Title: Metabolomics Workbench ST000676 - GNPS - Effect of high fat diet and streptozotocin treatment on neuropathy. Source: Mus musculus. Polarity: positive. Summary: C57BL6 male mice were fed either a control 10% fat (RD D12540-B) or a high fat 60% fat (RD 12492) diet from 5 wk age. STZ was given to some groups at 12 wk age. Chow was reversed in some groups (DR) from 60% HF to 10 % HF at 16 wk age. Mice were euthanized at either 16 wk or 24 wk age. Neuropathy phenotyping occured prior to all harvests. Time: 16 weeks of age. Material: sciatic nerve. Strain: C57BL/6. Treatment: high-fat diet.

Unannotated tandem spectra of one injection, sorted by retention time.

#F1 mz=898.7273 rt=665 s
"mass","intensity"
"184.0720","25"
"263.2361","23"
"339.2884","21"
"577.5216","68"
"599.5034","797"
"601.5176","999"
"603.5309","128"
"625.5224","50"
"863.7464","39"
"881.7521","525"

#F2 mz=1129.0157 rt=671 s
"mass","intensity"
"573.4854","39"
"575.5013","183"
"577.5155","87"
"601.5167","36"
"603.5325","31"
"829.7204","100"
"831.7420","68"
"855.7425","302"
"1111.9852","49"
"1129.0090","999"

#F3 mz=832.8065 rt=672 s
"mass","intensity"
"184.0730","15"
"257.2503","13"
"533.5231","17"
"533.5430","14"
"535.5441","509"
"559.5446","298"
"561.5563","18"
"717.6867","16"
"815.7907","13"
"832.8093","999"

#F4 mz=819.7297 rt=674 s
"mass","intensity"
"184.0730","97"
"521.4623","55"
"522.4502","86"
"548.4796","134"
"574.4818","43"
"634.5825","72"
"761.5668","102"
"761.5999","182"
"802.8379","47"
"819.7200","999"

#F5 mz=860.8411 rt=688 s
"mass","intensity"
"561.4875","70"
"561.5590","226"
"563.4964","103"
"563.5744","453"
"575.5012","134"
"587.4988","86"
"587.5756","242"
"589.5210","71"
"675.6273","154"
"860.8378","999"

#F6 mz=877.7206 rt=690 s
"mass","intensity"
"575.5013","33"
"576.5065","85"
"577.5190","550"
"578.5224","999"
"579.5291","46"
"580.5323","50"
"603.5318","317"
"604.5374","657"
"606.5476","26"
"860.7791","72"

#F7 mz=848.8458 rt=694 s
"mass","intensity"
"549.4879","390"
"549.5559","40"
"551.5027","298"
"575.5038","999"
"576.5064","26"
"577.5177","375"
"603.5348","72"
"831.7463","37"

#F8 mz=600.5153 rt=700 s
"mass","intensity"
"309.2372","999"
"327.2541","730"
"383.3053","616"
"383.3208","790"
"415.2440","344"
"415.2644","421"
"439.3896","600"
"565.5034","781"
"583.4752","918"
"583.5125","658"

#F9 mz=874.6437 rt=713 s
"mass","intensity"
"184.0719","33"
"573.4875","25"
"575.5021","999"
"576.5057","38"
"577.5175","676"
"601.5178","812"
"603.5327","222"
"689.6426","256"
"857.7527","167"
"874.6351","103"

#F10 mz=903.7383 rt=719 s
"mass","intensity"
"601.5192","63"
"602.5217","119"
"603.5336","545"
"604.5377","999"
"605.5467","65"
"606.5524","103"
"630.5545","21"
"886.7916","88"

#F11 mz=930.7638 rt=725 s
"mass","intensity"
"184.0729","67"
"601.5170","52"
"603.5357","505"
"605.5479","99"
"629.5494","139"
"630.5540","90"
"631.5646","923"
"633.5773","101"
"872.7091","999"
"913.8162","120"

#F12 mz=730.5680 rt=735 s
"mass","intensity"
"307.2954","10"
"339.2900","276"
"340.2902","15"
"341.2990","11"
"391.2769","7"
"392.2917","162"
"462.2977","19"
"589.5563","82"
"712.5646","10"
"730.5723","999"
